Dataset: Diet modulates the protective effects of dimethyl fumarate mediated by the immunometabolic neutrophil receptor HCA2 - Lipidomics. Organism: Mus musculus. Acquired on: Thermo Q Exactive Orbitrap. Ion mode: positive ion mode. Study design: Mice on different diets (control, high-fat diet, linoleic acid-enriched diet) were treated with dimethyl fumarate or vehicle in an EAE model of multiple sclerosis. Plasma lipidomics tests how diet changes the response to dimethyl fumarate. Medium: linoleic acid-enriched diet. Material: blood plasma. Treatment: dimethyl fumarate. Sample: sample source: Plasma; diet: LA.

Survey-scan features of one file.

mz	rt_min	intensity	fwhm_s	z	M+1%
915.741	20.37	2.2e6	17	1	62
889.723	20.37	1.7e6	16	1	64
868.687	20.37	1.5e6	11	-	-
663.453	20.37	8.9e5	73	-	-
1782.473	20.41	3.6e6	14	1	122
1808.487	20.41	3.4e6	11	1	132
969.730	20.41	2.6e6	11	1	63
943.714	20.41	2.3e6	19	1	62
649.518	20.41	1.9e6	14	1	61
1777.520	20.41	1.4e6	11	1	123
1833.490	20.41	1.3e6	11	1	155
964.807	20.41	1.1e6	11	-	-
1037.898	20.41	1.0e6	11	-	-
1591.385	20.41	6.3e5	11	-	-
787.604	20.41	4.0e5	11	-	-
839.709	20.46	1.2e7	14	1	61
813.693	20.46	1.1e7	11	1	56
535.471	20.46	2.5e6	14	-	-
589.518	20.46	2.1e6	11	1	40
509.456	20.46	2.0e6	14	1	32
1642.414	20.46	1.8e6	11	1	100
757.667	20.46	1.8e6	8	-	-
914.791	20.46	1.4e6	14	1	60
1745.461	20.46	1.4e6	11	1	157
1797.487	20.46	1.4e6	11	-	-
1803.535	20.46	1.3e6	14	1	136
752.711	20.46	1.3e6	11	-	-
591.534	20.46	1.2e6	17	-	-
1050.928	20.46	1.2e6	8	-	-
1829.549	20.46	1.0e6	14	1	111
1073.907	20.46	1.0e6	11	-	-
1617.401	20.46	8.7e5	11	-	-
1082.689	20.46	4.8e5	11	-	-
758.568	20.46	3.6e5	14	-	-
865.725	20.50	1.0e7	11	1	66
1758.471	20.50	7.5e6	17	1	111
1733.461	20.50	6.6e6	19	-	-
599.503	20.50	6.2e6	30	1	44
787.677	20.50	5.8e6	14	1	55
1720.458	20.50	3.3e6	11	1	97
